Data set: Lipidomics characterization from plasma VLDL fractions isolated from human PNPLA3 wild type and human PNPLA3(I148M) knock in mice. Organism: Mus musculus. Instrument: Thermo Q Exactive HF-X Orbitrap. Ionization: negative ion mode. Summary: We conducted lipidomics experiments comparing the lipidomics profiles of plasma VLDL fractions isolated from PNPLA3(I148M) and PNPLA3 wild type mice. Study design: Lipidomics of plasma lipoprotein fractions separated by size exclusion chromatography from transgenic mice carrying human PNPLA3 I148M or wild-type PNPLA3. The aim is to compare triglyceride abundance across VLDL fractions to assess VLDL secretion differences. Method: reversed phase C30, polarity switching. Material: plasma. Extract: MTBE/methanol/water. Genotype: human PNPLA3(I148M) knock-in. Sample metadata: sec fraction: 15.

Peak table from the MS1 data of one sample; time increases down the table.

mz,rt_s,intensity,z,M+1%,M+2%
230.9560,278,7.7e4,-,-,-
235.9192,278,6.4e4,-,-,-
588.8352,278,5.6e4,-,-,-
470.9128,278,4.7e4,-,-,-
285.9091,279,7.2e4,-,-,-
634.8810,279,6.4e4,-,-,-
371.1192,279,6.4e4,-,-,-
390.8218,279,6.2e4,-,-,-
346.9971,279,6.2e4,-,-,-
262.9894,279,6.1e4,-,-,-
294.9541,279,5.7e4,-,-,-
212.9790,279,5.6e4,-,-,-
204.9565,280,4.7e4,-,-,-
514.8942,281,9.4e4,-,-,-
534.8669,281,5.6e4,-,-,-
582.8835,282,4.7e4,-,-,-
460.8920,283,5.1e4,-,-,-
249.0098,284,9.9e4,-,-,-
494.8724,284,4.9e4,-,-,-
249.2139,284,7.7e4,-,-,-
224.8033,285,7.0e4,-,-,-
573.8907,285,5.4e4,-,-,-
519.9191,285,5.1e4,-,-,-
481.9237,285,4.7e4,-,-,-
548.8831,286,5.5e4,-,-,-
452.9232,286,4.6e4,-,-,-
576.8826,288,6.6e4,-,-,-
242.1766,288,6.5e4,-,-,-
584.8409,288,5.3e4,-,-,-
250.1606,290,7.1e4,-,-,-
490.8588,290,5.4e4,-,-,-
247.7945,290,5.2e4,-,-,-
248.9456,291,1.6e5,-,-,-
472.9110,291,5.7e4,-,-,-
316.0961,291,5.7e4,-,-,-
245.9890,291,5.3e4,-,-,-
505.9037,291,5.0e4,-,-,-
356.8881,291,4.7e4,-,-,-
224.9987,292,1.2e5,-,-,-
492.8560,292,1.0e5,-,-,-
508.8932,292,9.3e4,-,-,-
590.8976,292,8.4e4,-,-,-
243.0604,294,5.3e4,-,-,-
248.9396,295,1.9e5,-,-,-
480.9610,295,5.9e4,-,-,-
504.8776,295,5.1e4,-,-,-
534.8670,295,4.6e4,-,-,-
248.7304,296,9.5e4,-,-,-
668.8408,296,7.1e4,-,-,-
212.9790,296,5.6e4,-,-,-
414.9853,297,5.5e4,-,-,-
452.9232,297,4.7e4,-,-,-
212.9648,298,6.5e4,-,-,-
244.0554,298,6.0e4,-,-,-
262.9897,299,7.7e4,-,-,-
248.8292,299,7.5e4,-,-,-
225.7956,299,5.9e4,-,-,-
548.8828,299,5.9e4,-,-,-
301.5255,299,5.4e4,-,-,-
204.9565,300,4.6e4,-,-,-
304.9144,301,6.9e4,-,-,-
584.8403,301,6.4e4,-,-,-
346.9972,301,5.4e4,-,-,-
242.1766,301,5.1e4,-,-,-
542.8532,303,7.4e4,-,-,-
371.1189,303,4.7e4,-,-,-
294.9540,304,5.6e4,-,-,-
247.7948,305,6.9e4,-,-,-
540.9236,305,6.8e4,-,-,-
494.8526,305,5.6e4,-,-,-
522.9104,306,7.8e4,-,-,-
490.8586,306,5.5e4,-,-,-
245.9889,307,4.6e4,-,-,-
346.9971,308,7.0e4,-,-,-
384.9358,309,1.1e5,-,-,-
514.8934,309,6.6e4,-,-,-
584.8413,310,5.2e4,-,-,-
359.9031,310,4.7e4,-,-,-
248.7295,311,8.2e4,-,-,-
227.0281,311,6.0e4,-,-,-
616.8702,312,9.2e4,-,-,-
503.9071,312,5.2e4,-,-,-
235.9192,312,5.1e4,-,-,-
301.5252,312,4.9e4,-,-,-
239.0671,314,5.9e4,-,-,-
490.8587,314,5.7e4,-,-,-
636.8781,314,4.7e4,-,-,-
356.8890,315,4.6e4,-,-,-
304.9144,316,5.7e4,-,-,-
242.1765,317,6.5e4,-,-,-
249.1189,318,7.6e4,-,-,-
561.8789,318,5.5e4,-,-,-
250.9809,319,1.8e5,-,-,-
285.9091,319,1.2e5,-,-,-
222.8976,319,8.2e4,-,-,-
390.8221,319,7.1e4,-,-,-
505.9041,320,5.5e4,-,-,-
245.9890,321,4.9e4,-,-,-
480.9609,322,7.3e4,-,-,-
230.9560,322,6.8e4,-,-,-
